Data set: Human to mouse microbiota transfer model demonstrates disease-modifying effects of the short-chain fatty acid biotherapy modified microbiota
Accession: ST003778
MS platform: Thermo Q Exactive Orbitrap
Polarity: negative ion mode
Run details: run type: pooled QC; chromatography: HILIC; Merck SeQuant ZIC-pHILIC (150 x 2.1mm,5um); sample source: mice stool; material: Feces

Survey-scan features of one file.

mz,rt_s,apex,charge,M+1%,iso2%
563.149,509,6.1e5,-,-,-
233.012,509,5.1e5,-,-,-
160.033,509,4.7e5,-,-,-
377.134,509,3.6e5,-,-,-
121.040,509,3.5e5,-,-,-
306.098,509,3.5e5,-,-,-
157.070,509,3.3e5,-,-,-
308.077,509,3.2e5,-,-,-
317.086,509,3.2e5,-,-,-
111.045,509,2.8e5,-,-,-
126.953,509,2.8e5,-,-,-
385.113,510,1.6e6,1,26,-
190.073,510,1.2e6,-,-,-
249.088,510,1.0e6,-,-,-
154.062,510,7.4e5,-,-,-
243.098,510,4.1e5,-,-,-
231.098,510,3.4e5,-,-,-
321.028,510,3.0e5,-,-,-
191.092,510,2.9e5,-,-,-
154.981,510,2.7e5,-,-,-
232.083,511,1.2e6,-,-,-
212.093,511,9.8e5,-,-,-
136.991,511,9.4e5,-,-,-
383.127,511,5.5e5,-,-,-
220.028,511,4.5e5,-,-,-
184.025,511,3.6e5,-,-,-
235.119,511,3.3e5,-,-,-
421.131,511,3.3e5,-,-,-
164.072,511,3.2e5,-,-,-
192.067,512,1.6e6,-,-,-
283.566,512,7.1e5,-,-,-
314.137,512,6.3e5,-,-,-
371.157,512,4.0e5,-,-,-
383.098,512,3.9e5,-,-,-
238.061,512,3.8e5,-,-,-
265.119,512,2.8e5,-,-,-
206.997,513,1.4e6,-,-,-
248.103,513,1.4e6,-,-,-
315.168,513,8.6e5,-,-,-
173.053,513,8.0e5,-,-,-
217.083,513,7.9e5,-,-,-
318.118,513,3.3e5,-,-,-
329.135,513,3.1e5,-,-,-
299.124,514,8.1e5,-,-,-
287.125,514,4.5e5,-,-,-
254.115,514,3.6e5,-,-,-
410.146,514,3.5e5,-,-,-
239.067,514,3.4e5,-,-,-
244.046,514,3.3e5,-,-,-
359.146,514,3.1e5,-,-,-
326.123,515,1.3e6,-,-,-
221.012,515,1.1e6,-,-,-
333.028,515,7.5e5,-,-,-
248.078,515,5.5e5,-,-,-
129.056,515,5.2e5,-,-,-
253.083,515,3.5e5,-,-,-
291.109,515,3.3e5,-,-,-
210.040,515,3.2e5,-,-,-
257.067,516,2.9e6,-,-,-
244.130,516,2.4e6,-,-,-
401.108,516,9.0e5,-,-,-
178.051,516,6.5e5,-,-,-
262.119,516,5.2e5,-,-,-
290.067,516,5.1e5,-,-,-
157.087,516,4.4e5,-,-,-
337.140,516,4.2e5,-,-,-
379.171,516,4.1e5,-,-,-
133.058,516,3.3e5,-,-,-
319.130,516,3.3e5,-,-,-
465.151,516,3.1e5,-,-,-
291.072,516,3.1e5,-,-,-
207.066,516,3.0e5,-,-,-
163.040,516,1.6e6,-,-,-
356.093,516,4.9e5,-,-,-
288.055,516,4.2e5,-,-,-
283.046,516,2.7e5,-,-,-
132.066,517,1.0e6,-,-,-
317.114,517,8.3e5,-,-,-
249.061,517,3.5e5,-,-,-
306.146,517,3.4e5,-,-,-
327.128,517,3.2e5,-,-,-
96.970,517,3.1e5,-,-,-
368.099,517,2.9e5,-,-,-
116.050,517,2.7e5,-,-,-
287.092,518,1.2e6,-,-,-
348.117,518,8.7e5,-,-,-
345.178,518,6.0e5,-,-,-
204.033,518,5.0e5,-,-,-
375.130,518,4.4e5,-,-,-
386.145,518,3.3e5,-,-,-
374.179,519,9.6e5,-,-,-
219.087,519,5.1e5,-,-,-
381.130,519,3.9e5,-,-,-
229.108,519,2.8e5,-,-,-
273.110,519,2.7e5,-,-,-
227.023,520,5.1e5,-,-,-
557.142,520,4.6e5,-,-,-
338.124,520,4.2e5,-,-,-
413.156,520,3.4e5,-,-,-
139.051,520,3.2e5,-,-,-
379.122,520,2.9e5,-,-,-
301.056,520,2.8e5,-,-,-
165.042,521,2.2e6,-,-,-
128.035,521,1.3e6,-,-,-
221.093,521,8.8e5,-,-,-
162.077,521,7.2e5,-,-,-
333.109,521,4.6e5,-,-,-
599.150,521,3.0e5,-,-,-
267.098,521,3.0e5,-,-,-
202.108,522,2.0e6,-,-,-
270.110,522,1.7e6,-,-,-
139.040,522,1.5e6,-,-,-
200.064,522,1.4e6,-,-,-
198.041,522,6.8e5,-,-,-
306.119,522,4.3e5,-,-,-
140.035,522,4.2e5,-,-,-
367.102,522,3.6e5,-,-,-
334.114,522,3.5e5,-,-,-
353.135,522,3.3e5,-,-,-
132.012,522,3.1e5,-,-,-
262.039,522,2.9e5,-,-,-
157.062,522,2.9e5,-,-,-
238.036,522,2.8e5,-,-,-
212.104,523,4.3e5,-,-,-
367.125,523,3.6e5,-,-,-
351.155,523,3.3e5,-,-,-
191.002,524,1.2e6,-,-,-
134.047,524,1.2e6,-,-,-
156.077,524,1.1e6,-,-,-
298.093,524,1.1e6,-,-,-
382.115,524,4.9e5,-,-,-
328.070,524,4.3e5,-,-,-
103.003,524,3.4e5,-,-,-
486.209,524,3.4e5,-,-,-
398.168,524,3.3e5,-,-,-
171.077,524,3.1e5,-,-,-
315.066,525,1.2e6,-,-,-
309.146,525,3.3e5,-,-,-
236.039,525,3.2e5,-,-,-
182.082,526,7.1e5,-,-,-
313.141,526,2.9e5,-,-,-
331.102,526,1.4e6,-,-,-
149.072,526,6.7e5,-,-,-
326.088,526,3.9e5,-,-,-
160.040,526,3.5e5,-,-,-
292.083,526,3.2e5,-,-,-
257.078,526,2.8e5,-,-,-
677.495,526,2.7e5,-,-,-
175.025,527,1.9e6,-,-,-
179.082,527,6.0e5,-,-,-
215.067,527,5.7e5,-,-,-
215.129,527,5.5e5,-,-,-
170.082,527,4.4e5,-,-,-
181.017,528,1.3e6,-,-,-
347.145,528,7.7e5,-,-,-
340.139,528,3.9e5,-,-,-
443.089,528,3.5e5,-,-,-
199.080,528,3.0e5,-,-,-
350.089,528,2.8e5,-,-,-
206.046,529,2.4e6,1,16,-
325.140,529,4.7e5,-,-,-
372.188,529,4.5e5,-,-,-
161.031,529,4.0e5,-,-,-
351.039,529,3.5e5,-,-,-
443.177,529,3.3e5,-,-,-
307.103,529,2.9e5,-,-,-
365.087,529,2.8e5,-,-,-
327.071,529,2.7e5,-,-,-
160.007,530,1.1e6,-,-,-
177.067,530,3.7e5,-,-,-
179.056,530,3.5e5,-,-,-
273.110,530,3.3e5,-,-,-
339.071,530,3.3e5,-,-,-
359.171,530,3.1e5,-,-,-
404.174,530,2.8e5,-,-,-
201.040,531,3.0e6,-,-,-
202.029,531,1.2e6,-,-,-
219.051,531,1.1e6,-,-,-
99.045,531,9.3e5,-,-,-
205.017,531,7.9e5,-,-,-
408.115,531,6.1e5,-,-,-
119.050,531,5.3e5,-,-,-
857.176,531,4.6e5,-,-,-
296.077,531,4.0e5,-,-,-
225.113,531,3.6e5,-,-,-
108.021,531,2.7e5,-,-,-
212.056,532,2.7e6,-,-,-
108.045,532,5.1e5,-,-,-
121.066,532,4.2e5,-,-,-
213.124,532,3.8e5,-,-,-
260.023,532,3.6e5,-,-,-
281.066,533,8.7e5,-,-,-
380.098,533,8.4e5,-,-,-
355.149,533,8.1e5,-,-,-
227.104,533,3.2e5,-,-,-
188.056,534,1.7e6,-,-,-
428.084,534,1.1e6,2,39,-
163.050,534,7.6e5,-,-,-
161.059,534,5.4e5,-,-,-
182.997,534,4.9e5,-,-,-
